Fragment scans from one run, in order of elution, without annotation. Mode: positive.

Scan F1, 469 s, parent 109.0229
67.0550 100.00
72.9380 37.67
90.9485 31.82

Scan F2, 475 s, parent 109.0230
53.0528 31.31
67.0550 100.00
68.0503 77.56
72.9378 37.87
87.0048 53.60

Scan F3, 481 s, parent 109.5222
50.0706 35.09
67.0552 52.94
72.9380 100.00
78.0406 36.48
82.0661 45.87
90.9485 51.34
106.0938 36.76

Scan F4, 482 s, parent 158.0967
53.0396 1.78
55.0427 1.51
55.9353 3.30
72.0455 1.83
78.9977 11.30
92.0704 1.46
95.0862 2.07
97.0083 50.83
102.0916 2.54
106.9924 31.88
112.0765 1.83
112.1128 1.68
113.0239 1.57
117.9603 1.67
120.0239 6.51
125.0029 71.92
130.0085 9.96
141.0186 6.52
148.0188 12.71
158.0967 100.00

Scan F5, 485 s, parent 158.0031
53.0394 2.79
55.9352 2.73
58.0660 3.16
78.9976 13.98
95.0495 2.42
97.0082 63.48
102.0922 2.77
106.9924 47.65
113.0238 2.48
120.0239 12.50
125.0028 100.00
130.0081 16.01
141.0186 5.68
148.0189 16.37
158.0029 3.60

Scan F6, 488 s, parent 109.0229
67.0550 100.00
72.9380 93.50
81.0706 69.52
101.0346 52.72

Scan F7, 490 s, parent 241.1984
57.0707 6.20
69.0706 4.64
71.0815 3.45
75.0268 32.32
93.0373 100.00
116.0530 13.02
200.2007 9.05
241.1984 26.44

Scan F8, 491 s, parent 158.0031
55.9353 5.00
78.9978 15.83
95.0860 3.49
97.0082 67.90
102.0916 2.72
106.9924 42.22
112.1122 2.70
113.0236 2.93
120.0238 9.48
125.0028 100.00
130.0082 10.62
141.0184 6.41
148.0188 15.55
158.0029 2.93

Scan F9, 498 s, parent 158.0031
55.9352 5.06
69.1035 3.27
78.9978 14.14
95.0861 2.69
97.0082 73.59
106.9925 48.96
112.0762 2.37
112.1126 2.93
120.0240 7.14
125.0029 100.00
130.0081 11.11
141.0185 7.56
148.0188 16.86
149.1173 2.16
158.0036 4.24

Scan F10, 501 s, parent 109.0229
67.0549 100.00
68.0502 53.04
81.0703 35.47
86.0065 31.73
91.9813 26.81

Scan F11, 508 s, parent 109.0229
67.0550 100.00
68.0504 57.49
86.0019 40.55
87.0051 44.21

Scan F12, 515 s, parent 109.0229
56.9894 27.18
67.0549 100.00
68.0503 69.53
81.0710 30.07

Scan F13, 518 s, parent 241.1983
55.0554 3.28
57.0707 4.48
67.0549 2.69
75.0268 35.16
81.0708 4.67
93.0373 100.00
115.0580 4.91
116.0530 22.06
200.2011 7.16
206.1429 3.38
207.1908 2.96
211.1877 3.02
241.1986 27.86

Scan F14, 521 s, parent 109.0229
59.0485 48.63
67.0550 100.00
68.0505 79.08
87.0049 57.47

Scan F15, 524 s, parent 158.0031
55.9353 4.62
58.0660 3.82
69.1018 2.54
78.9977 17.79
85.9021 2.31
95.0864 3.16
97.0082 66.44
102.0921 2.21
106.9925 45.30
112.0761 2.74
112.1123 3.63
113.0242 2.29
120.0239 13.32
125.0029 100.00
130.0082 12.54
141.0180 3.78
148.0189 16.79
158.0030 3.11

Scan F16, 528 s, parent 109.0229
63.9893 38.31
67.0549 100.00
67.8818 45.45
68.0504 62.78
72.9379 61.76
79.9177 34.35
91.8844 34.88

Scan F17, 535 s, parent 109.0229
67.0551 91.57
68.0503 100.00
87.0048 53.20

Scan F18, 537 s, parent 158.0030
55.9352 5.11
56.0504 2.73
58.0659 3.05
78.9977 15.16
95.0861 2.94
97.0082 70.71
102.0919 2.89
106.9924 46.17
112.0761 3.82
112.1128 2.26
117.9596 2.95
120.0242 10.64
125.0028 100.00
130.0083 15.73
130.0658 2.43
141.0184 9.20
148.0190 19.56

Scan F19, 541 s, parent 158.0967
53.0395 1.41
55.9352 4.16
56.0502 1.43
60.9875 1.33
70.0658 1.47
72.0453 2.38
72.0816 1.19
78.9978 7.98
95.0496 1.34
97.0082 41.06
102.0135 1.37
106.9924 27.15
112.0762 2.08
120.0241 5.21
125.0028 59.52
130.0080 7.23
130.0659 1.99
132.0681 1.20
141.0183 6.98
148.0185 10.93
158.0966 100.00

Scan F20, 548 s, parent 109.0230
56.0802 42.69
67.0549 100.00
68.0502 81.32
81.0707 65.59
86.0071 54.58
93.1141 44.79

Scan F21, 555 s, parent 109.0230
67.0550 100.00
68.0503 72.53
72.9381 43.18
90.9483 49.02

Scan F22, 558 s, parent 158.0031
53.0395 3.66
55.9354 3.17
57.0706 2.96
58.0659 3.82
78.9978 11.87
97.0082 69.18
106.9925 43.90
112.0761 2.44
120.0239 8.87
125.0029 100.00
130.0084 12.48
141.0187 6.39
148.0185 18.64
158.0030 4.32

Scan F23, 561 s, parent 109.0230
51.9120 40.75
67.0551 100.00
68.0502 79.88
72.9381 47.85
81.0706 44.21
87.0049 65.68

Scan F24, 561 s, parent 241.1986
55.0551 2.97
69.0709 4.54
75.0269 36.82
81.0706 2.80
83.0865 2.37
93.0373 100.00
95.0861 3.92
115.0578 3.86
116.0529 19.54
137.9540 2.58
241.1980 30.15

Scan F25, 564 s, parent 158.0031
55.9352 3.57
67.8810 8.74
78.9976 12.21
95.0504 2.70
97.0083 62.48
106.9925 45.18
112.0763 3.12
120.0240 8.95
125.0029 100.00
130.0081 14.16
130.0657 2.20
141.0183 8.07
148.0185 15.01
158.0031 3.87

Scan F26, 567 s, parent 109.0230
55.9352 39.89
67.0550 100.00
68.0503 83.58
72.9379 79.38
87.0053 46.94

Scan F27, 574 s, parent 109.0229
67.0551 76.90
68.0502 100.00
72.9378 57.98
76.0223 33.41
87.0048 41.80

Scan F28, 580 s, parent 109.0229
67.0551 100.00
68.0505 51.91
72.9379 61.73
90.9483 46.36
105.9308 33.06

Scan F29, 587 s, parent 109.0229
67.0550 61.02
68.0502 93.69
72.9380 100.00
87.0047 95.77

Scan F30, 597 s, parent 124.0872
96.0450 10.50
108.0321 5.09
112.0397 16.71
124.0873 100.00

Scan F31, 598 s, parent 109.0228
55.9351 48.28
67.0549 98.11
68.0502 100.00
68.9697 57.27
72.9378 91.11
81.0705 45.93
87.0049 66.06
90.9486 74.03

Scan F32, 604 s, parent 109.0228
55.9381 34.54
67.0549 100.00
68.0502 91.98
69.9662 35.12
72.9378 77.05

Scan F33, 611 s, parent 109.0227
67.0381 49.15
67.0550 100.00
68.0503 95.29
72.9377 77.01
81.0704 54.98

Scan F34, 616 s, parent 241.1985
57.0708 3.95
62.9907 2.86
64.0275 2.16
69.0706 3.60
75.0268 38.16
93.0373 100.00
115.0576 4.72
116.0531 26.88
200.2020 3.78
241.1982 28.49

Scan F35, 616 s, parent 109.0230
59.9290 26.58
67.0551 100.00
68.0502 75.14
71.9409 33.17
72.9379 81.44
81.0711 32.43
87.0046 39.38
90.9488 46.64

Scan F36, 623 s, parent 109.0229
67.0552 72.53
68.0504 72.43
70.9427 49.79
72.9379 100.00
74.0822 42.69
81.0706 49.47
87.0053 91.20
96.9790 39.28

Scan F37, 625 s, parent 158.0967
55.9353 3.48
72.0450 1.20
76.9336 1.67
78.9978 8.29
97.0082 27.29
106.9926 19.79
112.0767 1.48
112.1126 1.70
113.0237 1.65
117.9597 2.64
120.0239 4.86
125.0028 44.07
130.0081 8.16
131.0820 1.78
139.0735 1.24
141.0184 8.00
148.0187 8.99
158.0966 100.00

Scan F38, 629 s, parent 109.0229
66.9735 36.67
67.0551 100.00
68.0503 76.31
70.9426 54.28
72.9378 54.93
84.0239 34.49
87.0045 40.40
90.9486 39.27
94.9070 33.20

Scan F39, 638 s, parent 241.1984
55.0551 5.07
57.0707 4.85
61.0115 2.33
62.9906 3.91
71.0499 2.29
75.0268 41.04
77.0426 2.28
88.0764 4.88
93.0373 100.00
111.0478 2.68
114.0748 2.22
115.0576 6.74
116.0530 24.32
126.0079 2.42
191.2054 2.30
200.2012 19.70
213.1666 2.53
241.1984 33.74

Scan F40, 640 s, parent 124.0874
96.0451 8.30
96.0820 4.22
112.0399 13.67
124.0874 100.00

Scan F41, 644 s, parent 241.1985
55.0551 3.94
57.0707 3.47
62.0872 2.02
62.9904 3.51
69.0709 2.61
75.0269 40.31
81.0709 3.43
88.0764 3.61
93.0373 100.00
115.0580 5.32
116.0530 22.96
200.2013 16.82
241.1982 28.61

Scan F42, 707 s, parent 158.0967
53.0394 1.28
55.9353 3.12
59.0500 1.41
71.0207 1.27
76.9336 2.11
78.9977 3.31
97.0082 20.43
106.9925 12.66
112.0753 1.13
112.1127 1.28
113.0241 2.46
117.9596 2.45
120.0242 4.16
125.0028 28.42
130.0083 5.36
141.0181 6.56
148.0184 6.99
158.0966 100.00

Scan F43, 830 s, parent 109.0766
54.2102 2.23
62.4363 2.24
68.0503 4.56
72.9379 4.94
77.3896 2.22
109.0765 100.00

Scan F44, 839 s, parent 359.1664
55.9353 17.64
56.9430 5.22
70.9586 9.35
72.9379 24.76
88.9690 4.20
90.9484 13.49
91.0548 7.87
95.0493 3.95
108.9585 3.28
113.9641 9.23
138.9845 3.61
146.9894 4.51
150.9854 4.16
164.9998 4.66
178.9793 6.41
206.8548 3.31
230.0393 3.45
343.2556 3.63
351.0974 3.02
359.1667 100.00

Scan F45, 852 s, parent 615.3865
67.0551 6.91
69.0102 4.24
81.0705 4.35
95.0862 4.95
109.1017 6.63
134.0893 4.43
177.8042 4.93
183.0631 11.85
214.7640 4.71
238.7627 4.36
266.3095 4.25
347.8454 4.68
363.8042 4.51
455.4229 4.72
615.3856 100.00

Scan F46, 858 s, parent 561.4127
83.0715 1.58
110.9482 1.95
339.2505 22.90
561.4131 100.00

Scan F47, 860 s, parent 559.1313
55.0809 1.38
67.0550 1.41
96.1259 1.65
115.9540 1.59
153.1856 1.79
215.2484 1.75
221.7692 1.54
290.0294 1.56
549.0530 1.65
559.1320 100.00

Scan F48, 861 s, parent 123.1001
80.0581 0.70
82.0657 0.79
83.0610 2.69
123.1001 100.00

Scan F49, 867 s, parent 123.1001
80.0581 0.60
82.0661 0.61
83.0611 1.59
108.0767 0.55
123.1003 100.00

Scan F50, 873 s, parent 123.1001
63.9785 0.57
82.0531 1.12
83.0610 2.08
123.1001 100.00

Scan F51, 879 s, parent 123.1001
82.0532 1.83
82.0652 0.56
83.0611 2.13
123.1002 100.00

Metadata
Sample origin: Mus musculus
Instrument: Q Exactive
Preparation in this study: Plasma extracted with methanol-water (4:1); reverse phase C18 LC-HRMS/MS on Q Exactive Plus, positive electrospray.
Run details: extract: methanol-water (4:1); health: healthy; method: C18 positive, Q Exactive Plus; strain: C57Bl/6j; material: blood plasma; treatment: prebiotic
Study: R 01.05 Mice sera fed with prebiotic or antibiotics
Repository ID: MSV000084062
